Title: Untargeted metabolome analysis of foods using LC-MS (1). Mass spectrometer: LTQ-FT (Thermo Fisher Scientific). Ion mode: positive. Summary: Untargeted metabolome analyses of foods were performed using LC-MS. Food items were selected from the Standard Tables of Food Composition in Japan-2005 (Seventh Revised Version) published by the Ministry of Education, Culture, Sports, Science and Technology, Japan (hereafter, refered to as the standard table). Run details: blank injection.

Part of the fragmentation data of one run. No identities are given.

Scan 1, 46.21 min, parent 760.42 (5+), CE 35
pic 1874.19 / 37
pic 1943.98 / 21
pic 1953.92 / 54
pic 1970.51 / 19
pic 1971.73 / 60
pic 1978.14 / 23
pic 1982.94 / 88
pic 1983.81 / 22
pic 1985.38 / 21
pic 1988.44 / 35
pic 1991.54 / 30
pic 1992.73 / 58
pic 1997.06 / 25
pic 1999.65 / 100

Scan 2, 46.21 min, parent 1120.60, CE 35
pic 328.82 / 41
pic 916.93 / 98
pic 990.01 / 57
pic 1102.56 / 100

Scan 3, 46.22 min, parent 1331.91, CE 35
pic 1070.09 / 100

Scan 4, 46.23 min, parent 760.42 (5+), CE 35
pic 1827.08 / 26
pic 1895.28 / 24
pic 1943.24 / 23
pic 1951.29 / 32
pic 1966.54 / 71
pic 1967.73 / 50
pic 1976.59 / 29
pic 1978.21 / 35
pic 1988.00 / 27
pic 1989.67 / 96
pic 1993.87 / 21
pic 1995.84 / 100
pic 1996.84 / 79
pic 1999.32 / 21

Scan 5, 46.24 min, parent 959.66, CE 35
pic 378.94 / 14
pic 389.62 / 16
pic 842.62 / 100
pic 892.59 / 71

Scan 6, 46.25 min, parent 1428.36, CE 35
pic 390.88 / 64
pic 633.10 / 26
pic 661.73 / 42
pic 878.07 / 25
pic 1231.52 / 100
pic 1349.82 / 22

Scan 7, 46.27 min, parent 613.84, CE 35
pic 556.80 / 100
pic 578.68 / 58

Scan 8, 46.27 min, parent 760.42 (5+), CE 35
pic 1938.76 / 23
pic 1941.21 / 20
pic 1943.33 / 25
pic 1948.69 / 39
pic 1951.73 / 22
pic 1963.40 / 100
pic 1967.13 / 21
pic 1969.78 / 25
pic 1971.24 / 96
pic 1976.20 / 88
pic 1977.34 / 26
pic 1980.04 / 22
pic 1981.49 / 52
pic 1997.97 / 25

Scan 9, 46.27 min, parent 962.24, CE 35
pic 402.41 / 44
pic 624.16 / 100
pic 656.70 / 26
pic 752.60 / 33
pic 943.28 / 87
pic 948.56 / 91

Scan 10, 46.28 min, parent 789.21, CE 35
pic 596.25 / 25
pic 675.46 / 100
pic 753.00 / 72
pic 780.30 / 20

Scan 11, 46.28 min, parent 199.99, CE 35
pic 70.97 / 5
pic 118.80 / 4
pic 126.00 / 5
pic 158.85 / 100
pic 182.18 / 18

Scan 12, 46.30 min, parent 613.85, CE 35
pic 393.78 / 100
pic 548.85 / 44
